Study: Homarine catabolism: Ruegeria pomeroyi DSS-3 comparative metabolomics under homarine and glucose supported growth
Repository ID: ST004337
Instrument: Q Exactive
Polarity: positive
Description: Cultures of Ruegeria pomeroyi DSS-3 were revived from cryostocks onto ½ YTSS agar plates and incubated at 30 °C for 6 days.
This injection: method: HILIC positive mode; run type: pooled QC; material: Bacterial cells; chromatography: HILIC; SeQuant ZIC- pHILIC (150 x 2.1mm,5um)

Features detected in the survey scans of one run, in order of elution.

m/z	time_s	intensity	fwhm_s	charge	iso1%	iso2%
115.087	845	1.9e4	2	-	-	-
307.083	846	2.9e4	14	-	-	-
179.009	847	3.2e4	9	-	-	-
345.988	847	2.4e4	7	-	-	-
365.010	847	9.8e4	7	-	-	-
597.958	847	3.5e4	10	-	-	-
235.950	847	2.9e4	10	-	-	-
364.013	847	2.5e4	7	-	-	-
822.991	847	1.3e5	7	1	28	-
116.001	847	3.4e4	8	-	-	-
481.903	847	2.5e4	9	-	-	-
650.500	847	1.9e4	9	-	-	-
880.488	847	2.6e4	10	-	-	-
260.001	847	8.1e4	23	-	-	-
134.027	847	4.5e4	8	-	-	-
232.991	847	4.0e4	7	-	-	-
244.023	847	2.0e4	20	-	-	-
575.976	848	4.3e4	6	-	-	-
250.988	848	2.9e4	50	-	-	-
292.942	848	4.0e4	13	-	-	-
366.909	848	3.2e4	11	-	-	-
252.977	848	1.3e5	13	-	-	-
765.494	848	2.6e4	11	1	74	-
881.487	848	2.2e4	8	-	-	-
709.993	848	9.0e4	7	-	-	-
367.971	848	5.2e4	10	-	-	-
708.996	848	3.8e4	8	-	-	-
460.982	848	3.3e4	6	-	-	-
824.987	849	4.5e4	7	-	-	-
250.026	849	4.2e4	8	-	-	-
134.025	849	4.0e4	9	-	-	-
333.968	849	2.8e4	12	-	-	-
249.020	849	5.0e4	8	-	-	-
482.965	849	4.4e4	8	-	-	-
153.957	849	2.7e4	12	-	-	-
218.975	851	3.8e4	17	-	-	-
93.041	851	1.8e4	108	-	-	-
712.952	858	2.8e4	7	-	-	-
97.992	858	8.4e4	20	-	-	-
248.076	858	3.8e4	9	-	-	-
75.056	859	1.4e5	137	-	-	-
103.087	859	1.2e5	1	-	-	-
111.092	859	1.1e5	1	-	-	-
85.077	859	1.1e5	1	-	-	-
73.077	859	1.1e5	2	-	-	-
97.076	859	1.1e5	1	-	-	-
69.045	859	1.1e5	1	-	-	-
89.071	859	9.4e4	1	-	-	-
126.103	859	9.3e4	1	-	-	-
117.102	859	8.6e4	1	-	-	-
98.072	859	8.2e4	1	-	-	-
102.066	859	7.1e4	1	-	-	-
117.066	859	7.1e4	1	-	-	-
115.087	859	5.7e4	1	-	-	-
129.102	859	5.4e4	1	-	-	-
99.056	859	5.3e4	1	-	-	-
127.087	859	5.2e4	1	-	-	-
161.092	859	5.1e4	1	-	-	-
99.092	859	4.9e4	1	-	-	-
91.051	859	4.4e4	1	-	-	-
76.076	859	4.1e4	1	-	-	-
147.076	859	3.7e4	1	-	-	-
140.082	859	3.7e4	1	-	-	-
89.035	859	3.2e4	8	-	-	-
131.082	859	3.0e4	2	-	-	-
112.087	859	2.9e4	1	-	-	-
114.066	859	2.9e4	2	-	-	-
100.051	859	2.4e4	1	-	-	-
103.051	859	2.3e4	2	-	-	-
119.083	859	2.2e4	1	-	-	-
122.071	859	2.1e4	1	-	-	-
109.076	859	1.9e4	1	-	-	-
339.345	859	3.9e4	49	-	-	-
602.914	860	1.8e4	5	-	-	-
215.081	861	8.9e4	8	-	-	-
372.926	861	2.4e4	8	-	-	-
176.961	862	2.2e4	16	-	-	-
240.906	862	1.9e4	13	-	-	-
138.091	863	4.3e4	2	-	-	-
257.932	863	6.3e4	12	-	-	-
190.107	864	7.6e4	96	-	-	-
220.916	865	5.2e4	28	-	-	-
278.862	865	5.0e4	22	-	-	-
382.837	865	3.2e4	14	-	-	-
398.811	865	1.8e4	14	-	-	-
158.912	866	4.7e4	44	-	-	-
198.943	866	2.0e4	34	-	-	-
215.016	866	1.8e4	13	-	-	-
270.148	867	1.8e4	16	-	-	-
338.924	867	2.0e4	19	-	-	-
284.870	868	2.4e4	27	-	-	-
138.091	869	4.3e4	6	-	-	-
340.865	870	1.9e4	17	-	-	-
148.060	872	1.3e5	23	1	7	-
111.092	872	1.1e5	1	-	-	-
97.076	872	9.0e4	1	-	-	-
126.103	872	6.8e4	1	-	-	-
117.102	872	6.0e4	1	-	-	-
103.087	872	4.6e4	1	-	-	-
117.066	872	3.2e4	1	-	-	-
129.102	872	3.1e4	1	-	-	-
109.076	872	3.0e4	1	-	-	-
115.087	872	2.9e4	1	-	-	-
156.991	872	2.9e4	1	-	-	-
140.082	872	2.6e4	1	-	-	-
127.087	872	2.6e4	1	-	-	-
161.092	872	2.5e4	1	-	-	-
215.081	872	2.1e4	2	-	-	-
100.051	872	1.8e4	2	-	-	-
131.082	872	1.8e4	2	-	-	-
73.077	872	1.9e4	1	-	-	-
183.965	873	7.2e4	34	-	-	-
240.956	877	3.5e4	102	-	-	-
180.894	880	5.3e4	118	-	-	-
318.892	881	1.8e4	43	-	-	-
239.922	882	2.2e4	146	-	-	-
136.112	884	1.0e5	169	-	-	-
105.043	885	3.6e4	16	-	-	-
204.913	887	1.9e4	118	-	-	-
126.103	887	1.2e5	1	-	-	-
117.102	887	9.3e4	1	-	-	-
156.991	887	5.9e4	1	-	-	-
109.076	887	5.8e4	1	-	-	-
124.087	887	4.7e4	1	-	-	-
127.087	887	4.6e4	1	-	-	-
140.082	887	4.0e4	1	-	-	-
125.071	887	3.4e4	2	-	-	-
112.087	887	3.2e4	1	-	-	-
126.066	887	2.7e4	2	-	-	-
138.066	887	2.3e4	4	-	-	-
127.050	887	2.2e4	1	-	-	-
150.103	887	2.1e4	1	-	-	-
144.065	887	2.0e4	2	-	-	-
210.058	887	2.0e4	2	-	-	-
143.081	887	1.9e4	1	-	-	-
103.087	888	7.6e4	1	-	-	-
98.072	888	5.8e4	2	-	-	-
113.071	888	4.9e4	2	-	-	-
117.066	888	4.8e4	1	-	-	-
129.102	888	4.7e4	1	-	-	-
115.087	888	4.5e4	1	-	-	-
87.056	888	4.2e4	1	-	-	-
99.056	888	4.1e4	2	-	-	-
99.092	888	3.1e4	1	-	-	-
100.051	888	3.0e4	1	-	-	-
161.092	888	2.9e4	1	-	-	-
131.082	888	2.6e4	1	-	-	-
114.066	888	2.5e4	2	-	-	-
129.066	888	2.1e4	2	-	-	-
252.977	888	2.1e4	1	-	-	-
146.093	888	1.7e4	2	-	-	-
89.071	888	1.1e5	1	-	-	-
85.077	888	6.1e4	1	-	-	-
69.045	888	5.9e4	1	-	-	-
133.028	888	4.7e4	1	-	-	-
73.077	888	4.2e4	1	-	-	-
102.067	888	3.6e4	1	-	-	-
76.076	888	3.6e4	1	-	-	-
84.056	888	2.5e4	4	-	-	-
105.074	889	3.2e4	106	-	-	-
261.121	893	2.3e4	73	-	-	-
102.128	905	5.6e4	267	-	-	-
138.091	906	4.5e4	39	-	-	-
136.062	909	6.9e4	1	-	-	-
138.091	911	4.6e4	21	-	-	-
87.092	914	4.8e4	1	-	-	-
136.062	916	7.3e4	30	-	-	-
141.000	920	5.7e4	178	-	-	-
60.058	921	5.4e4	10	-	-	-
234.077	927	4.8e4	198	-	-	-
61.041	933	7.6e4	2	-	-	-
111.092	935	6.1e4	1	-	-	-
97.076	935	6.0e4	1	-	-	-
103.087	935	4.3e4	1	-	-	-
126.103	935	4.0e4	1	-	-	-
89.071	935	3.7e4	1	-	-	-
85.077	935	3.6e4	1	-	-	-
156.990	935	3.4e4	1	-	-	-
73.077	935	3.1e4	1	-	-	-
117.066	935	3.0e4	1	-	-	-
117.102	935	2.8e4	1	-	-	-
69.045	935	2.8e4	1	-	-	-
115.087	935	2.7e4	1	-	-	-
127.087	935	2.3e4	2	-	-	-
140.082	935	2.0e4	2	-	-	-
147.076	935	1.8e4	1	-	-	-
75.056	935	9.0e4	27	-	-	-
60.058	935	6.5e4	15	-	-	-
80.050	935	5.9e4	203	-	-	-
138.091	938	4.2e4	10	-	-	-
220.925	939	4.3e4	164	-	-	-
164.126	940	4.1e4	91	-	-	-
136.062	942	6.5e4	82	1	7	-
138.091	944	4.0e4	5	-	-	-
60.058	946	4.2e4	4	-	-	-
142.948	949	5.0e4	183	-	-	-
138.091	950	4.2e4	4	-	-	-
60.058	950	4.6e4	2	1	11	-
138.091	951	4.2e4	1	-	-	-
138.091	952	4.0e4	9	1	14	-
316.188	952	1.9e4	147	-	-	-
60.058	953	4.2e4	2	-	-	-
60.058	956	4.0e4	2	-	-	-
138.091	962	4.4e4	3	-	-	-
60.058	963	4.7e4	3	-	-	-
164.930	964	3.2e4	167	-	-	-
138.091	965	4.4e4	2	1	11	-
162.110	965	1.8e4	79	-	-	-
218.936	965	2.5e4	176	-	-	-
75.100	966	6.1e4	202	-	-	-
140.959	966	2.6e4	178	-	-	-
166.135	967	5.4e4	91	-	-	-
60.058	967	4.4e4	7	-	-	-
62.982	967	7.6e4	100	-	-	-
138.091	970	4.0e4	6	-	-	-
138.091	972	4.1e4	2	-	-	-
60.058	974	4.0e4	1	-	-	-
166.139	974	1.7e4	64	-	-	-
107.967	974	2.9e4	180	-	-	-
179.112	974	2.4e4	83	-	-	-
87.092	975	7.3e4	1	-	-	-
156.990	975	2.3e4	1	-	-	-
111.092	976	1.0e5	1	-	-	-
97.076	976	7.8e4	1	-	-	-
126.103	976	6.1e4	1	-	-	-
103.087	976	6.1e4	1	-	-	-
262.888	976	5.6e4	1	-	-	-
98.072	976	5.0e4	1	-	-	-
117.102	976	4.8e4	1	-	-	-
73.077	976	4.1e4	1	-	-	-
85.077	976	3.8e4	1	-	-	-
115.087	976	3.4e4	1	-	-	-
117.066	976	3.4e4	1	-	-	-
124.087	976	3.1e4	9	-	-	-
127.087	976	2.9e4	1	-	-	-
129.102	976	2.7e4	2	-	-	-
109.076	976	2.6e4	1	-	-	-
112.087	976	2.0e4	2	-	-	-
140.082	976	1.9e4	3	-	-	-
161.092	976	1.9e4	2	-	-	-
99.092	976	1.8e4	2	-	-	-
278.903	978	3.2e4	179	-	-	-
138.091	979	4.0e4	6	-	-	-
138.091	984	4.0e4	6	-	-	-
138.091	986	3.5e4	2	-	-	-
138.091	988	4.1e4	7	-	-	-
234.918	989	1.8e4	119	-	-	-
60.058	990	4.7e4	20	-	-	-
144.927	991	1.1e5	193	-	-	-
141.000	993	6.5e4	104	-	-	-
252.045	995	2.1e4	46	-	-	-
138.091	998	4.4e4	9	-	-	-
100.076	998	7.8e4	34	-	-	-
857.269	998	2.8e4	15	1	45	-
101.071	1000	1.4e5	1	-	-	-
111.092	1000	6.3e4	1	-	-	-
97.076	1000	6.2e4	1	-	-	-
141.113	1000	5.5e4	25	-	-	-
73.077	1000	5.2e4	1	-	-	-
103.087	1000	4.4e4	1	-	-	-
126.103	1000	4.3e4	1	-	-	-
85.077	1000	4.1e4	1	-	-	-
156.991	1000	3.8e4	1	-	-	-
262.888	1000	3.5e4	1	-	-	-
89.071	1000	3.0e4	1	-	-	-
69.045	1000	3.0e4	2	-	-	-
117.102	1000	2.8e4	1	-	-	-
117.066	1000	2.7e4	1	-	-	-
115.087	1000	2.6e4	1	-	-	-
102.067	1000	2.4e4	1	-	-	-
127.087	1000	2.4e4	1	-	-	-
129.102	1000	2.1e4	2	-	-	-
100.051	1000	1.9e4	1	-	-	-
111.069	1008	5.9e4	49	-	-	-
654.225	1012	1.9e4	13	1	34	-
204.134	1012	2.2e4	21	-	-	-
168.946	1013	2.7e4	179	-	-	-
136.950	1014	2.1e4	68	-	-	-
218.150	1017	8.7e4	23	-	-	-
138.091	1018	4.7e4	17	-	-	-
240.132	1018	2.0e4	21	-	-	-
75.056	1019	1.1e5	163	-	-	-
73.077	1019	6.4e4	1	-	-	-
69.045	1019	4.0e4	1	-	-	-
85.077	1019	3.9e4	1	-	-	-
103.087	1019	3.6e4	1	-	-	-
89.071	1019	3.6e4	1	-	-	-
262.888	1019	2.8e4	1	-	-	-
117.066	1019	2.5e4	1	-	-	-
102.067	1019	2.4e4	1	-	-	-
117.102	1019	2.2e4	1	-	-	-
156.990	1019	2.0e4	1	-	-	-
155.118	1019	2.8e4	28	-	-	-
78.956	1020	4.2e4	206	-	-	-
138.091	1022	4.7e4	86	-	-	-
136.062	1024	5.3e4	255	-	-	-
100.076	1031	7.8e4	33	-	-	-
111.069	1031	7.3e4	22	1	6	-
96.958	1034	3.5e4	236	-	-	-
116.071	1034	5.2e4	35	-	-	-
133.097	1037	7.5e4	13	-	-	-
202.922	1039	4.7e4	166	-	-	-
76.076	1042	3.2e4	38	-	-	-
133.097	1042	7.2e4	15	-	-	-
60.058	1048	5.8e4	56	-	-	-
111.069	1050	7.7e4	27	-	-	-
87.092	1053	7.8e4	2	-	-	-
73.077	1053	2.7e4	1	-	-	-
60.058	1053	1.1e5	9	-	-	-
64.016	1053	5.6e4	55	-	-	-
105.111	1054	2.0e4	42	-	-	-
136.112	1059	8.3e4	75	-	-	-
101.071	1060	5.5e4	8	-	-	-
111.069	1061	7.5e4	15	-	-	-
60.058	1063	6.2e4	5	-	-	-
84.064	1069	5.8e4	94	-	-	-
156.077	1071	4.5e4	275	-	-	-
60.058	1074	6.5e4	6	-	-	-
75.100	1074	4.1e4	22	-	-	-
60.058	1076	5.8e4	3	-	-	-
95.069	1077	3.0e4	67	-	-	-
122.547	1078	2.3e4	42	-	-	-
158.077	1081	2.1e4	162	-	-	-
229.199	1082	2.3e4	627	-	-	-
111.069	1083	7.9e4	84	-	-	-
136.950	1083	2.1e4	79	-	-	-
60.058	1084	6.3e4	7	-	-	-
474.893	1090	2.1e4	132	-	-	-
400.887	1091	5.2e4	139	-	-	-
73.077	1095	1.2e5	1	-	-	-
180.109	1095	1.1e5	1	-	-	-
176.139	1095	8.8e4	1	-	-	-
117.114	1095	8.7e4	1	-	-	-
97.076	1095	6.6e4	1	-	-	-
141.113	1095	6.5e4	143	-	-	-
111.092	1095	5.7e4	1	-	-	-
103.087	1095	5.2e4	1	-	-	-
85.077	1095	5.1e4	1	-	-	-
89.071	1095	5.0e4	1	-	-	-
69.045	1095	4.4e4	1	-	-	-
156.991	1095	4.1e4	1	-	-	-
91.051	1095	3.9e4	1	-	-	-
126.103	1095	3.6e4	1	-	-	-
117.102	1095	3.3e4	1	-	-	-
115.087	1095	3.1e4	1	-	-	-
89.035	1095	3.1e4	2	-	-	-
76.076	1095	3.1e4	1	-	-	-
102.067	1095	2.9e4	1	-	-	-
117.066	1095	2.7e4	1	-	-	-
127.087	1095	2.3e4	2	-	-	-
367.094	1095	2.0e4	8	-	-	-
140.082	1095	1.8e4	1	-	-	-
129.102	1095	1.8e4	2	-	-	-
469.938	1101	1.8e4	96	1	36	-
60.058	1102	7.1e4	24	-	-	-
286.249	1102	1.8e4	132	-	-	-
322.910	1104	2.6e4	295	-	-	-
75.100	1106	4.4e4	73	-	-	-
119.069	1109	4.1e4	221	-	-	-
100.076	1110	8.5e4	111	-	-	-
396.916	1112	3.4e4	329	-	-	-
60.058	1113	7.4e4	6	-	-	-
60.058	1126	7.5e4	13	-	-	-
60.058	1130	7.5e4	10	-	-	-
391.960	1130	3.9e4	231	-	-	-
100.112	1138	4.9e4	40	-	-	-
60.058	1149	7.4e4	9	-	-	-
269.125	1153	4.0e4	53	-	-	-
60.058	1155	7.1e4	4	-	-	-
104.107	1158	1.0e5	1	-	-	-
97.076	1158	9.1e4	1	-	-	-
180.109	1158	9.1e4	1	-	-	-
117.114	1158	9.0e4	1	-	-	-
75.056	1158	8.5e4	79	-	-	-
73.077	1158	8.4e4	1	-	-	-
111.092	1158	8.2e4	1	-	-	-
156.991	1158	6.1e4	1	-	-	-
164.920	1158	5.9e4	1	-	-	-
103.087	1158	5.2e4	1	-	-	-
142.938	1158	5.0e4	1	-	-	-
126.103	1158	4.4e4	1	-	-	-
75.100	1158	4.3e4	297	-	-	-
117.102	1158	4.3e4	1	-	-	-
85.077	1158	4.2e4	1	-	-	-
117.066	1158	3.2e4	1	-	-	-
124.087	1158	3.0e4	2	-	-	-
69.045	1158	3.0e4	1	-	-	-
91.051	1158	2.9e4	2	-	-	-
127.087	1158	2.5e4	2	-	-	-
100.051	1158	2.4e4	1	-	-	-
107.967	1158	2.4e4	1	-	-	-
115.087	1158	2.4e4	1	-	-	-
129.102	1158	2.3e4	2	-	-	-
112.087	1158	2.3e4	1	-	-	-
158.986	1158	2.2e4	1	-	-	-
109.076	1158	1.9e4	1	-	-	-
76.076	1158	1.9e4	2	-	-	-
99.092	1158	1.8e4	1	-	-	-
240.956	1158	1.7e4	1	-	-	-
260.001	1158	1.7e4	3	-	-	-
